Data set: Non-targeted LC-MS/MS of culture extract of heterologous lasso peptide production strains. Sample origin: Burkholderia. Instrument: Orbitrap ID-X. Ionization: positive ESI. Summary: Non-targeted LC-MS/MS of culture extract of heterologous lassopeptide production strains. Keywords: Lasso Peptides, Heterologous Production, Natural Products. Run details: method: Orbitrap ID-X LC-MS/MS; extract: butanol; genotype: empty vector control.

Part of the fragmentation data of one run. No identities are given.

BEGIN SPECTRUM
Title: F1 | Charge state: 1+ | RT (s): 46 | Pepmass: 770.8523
mass/charge	norm. int.
90.9766	25
91.9801	2
122.9244	3
158.9641	43
159.9675	8
226.9517	100
227.9551	34
294.9399	2
362.9258	17
363.9298	13
430.9139	12
431.9171	13
END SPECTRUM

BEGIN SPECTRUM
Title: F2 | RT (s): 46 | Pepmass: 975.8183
mass/charge	norm. int.
122.9243	20
124.9223	6
158.9641	34
159.9683	5
174.9381	3
226.9518	100
227.9551	27
242.9252	3
362.9266	29
363.9305	16
430.9151	33
431.9185	21
498.9009	8
499.9023	7
566.8873	6
567.8961	6
570.7728	5
622.7856	5
635.8690	3
638.7640	5
690.7874	4
706.7411	6
END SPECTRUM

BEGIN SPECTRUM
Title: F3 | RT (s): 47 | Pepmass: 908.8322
mass/charge	norm. int.
96.9216	16
112.8957	100
114.8932	34
122.9245	61
216.9229	8
226.9521	20
232.8974	25
242.9259	10
248.8720	16
258.8993	14
264.8450	17
270.8752	8
322.8868	10
330.8339	8
426.8263	8
476.7825	19
486.8095	9
544.7690	14
612.7596	21
680.7516	14
748.7271	9
801.1853	8
END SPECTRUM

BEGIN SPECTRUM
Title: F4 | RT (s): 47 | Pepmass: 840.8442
mass/charge	norm. int.
96.9224	22
112.8965	100
114.8940	28
122.9254	39
158.9651	5
226.9533	11
232.8993	22
234.8962	5
238.8436	8
242.9269	7
248.8733	18
264.8484	12
322.8903	9
328.8352	7
330.8337	7
338.8599	8
416.7991	5
432.7828	7
442.8100	9
476.7849	10
544.7692	5
568.7524	6
END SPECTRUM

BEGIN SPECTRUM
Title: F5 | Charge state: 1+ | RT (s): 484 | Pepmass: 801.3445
mass/charge	norm. int.
113.9029	7
451.2334	42
513.2692	100
575.2277	27
801.3471	50
END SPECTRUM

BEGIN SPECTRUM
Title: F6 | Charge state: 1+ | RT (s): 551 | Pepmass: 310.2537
mass/charge	norm. int.
91.0541	100
92.0575	43
209.1180	2
END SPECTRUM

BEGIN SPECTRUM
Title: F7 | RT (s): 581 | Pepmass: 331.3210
mass/charge	norm. int.
91.0542	100
240.2689	28
END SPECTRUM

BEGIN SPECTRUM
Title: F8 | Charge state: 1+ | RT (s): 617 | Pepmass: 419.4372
mass/charge	norm. int.
71.0855	6
89.0596	16
149.0236	11
368.1063	4
419.4381	100
END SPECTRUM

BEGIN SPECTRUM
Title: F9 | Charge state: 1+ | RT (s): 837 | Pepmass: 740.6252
mass/charge	norm. int.
87.0453	15
89.0610	100
95.0869	14
101.0612	14
109.1028	5
113.1342	9
117.0928	8
131.0724	8
133.0881	70
149.0833	8
151.1507	12
177.1153	13
221.1424	13
239.1536	24
245.2160	8
313.1920	6
351.2811	12
425.3205	8
499.3581	10
537.4468	6
611.4846	13
723.6119	7
END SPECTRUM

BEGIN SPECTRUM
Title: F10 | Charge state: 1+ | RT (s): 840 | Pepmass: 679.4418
mass/charge	norm. int.
89.0591	18
133.0850	11
195.1241	2
217.2782	2
283.1739	11
284.1774	5
371.3329	2
601.1548	2
679.4395	100
END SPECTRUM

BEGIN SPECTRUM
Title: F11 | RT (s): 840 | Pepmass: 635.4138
mass/charge	norm. int.
89.0589	21
90.0622	2
90.9759	16
133.0848	14
158.9629	15
177.1108	2
195.1221	2
206.0058	2
206.0426	2
226.9499	26
227.9553	2
239.1472	19
240.1508	7
292.7516	2
605.1823	2
635.4133	100
END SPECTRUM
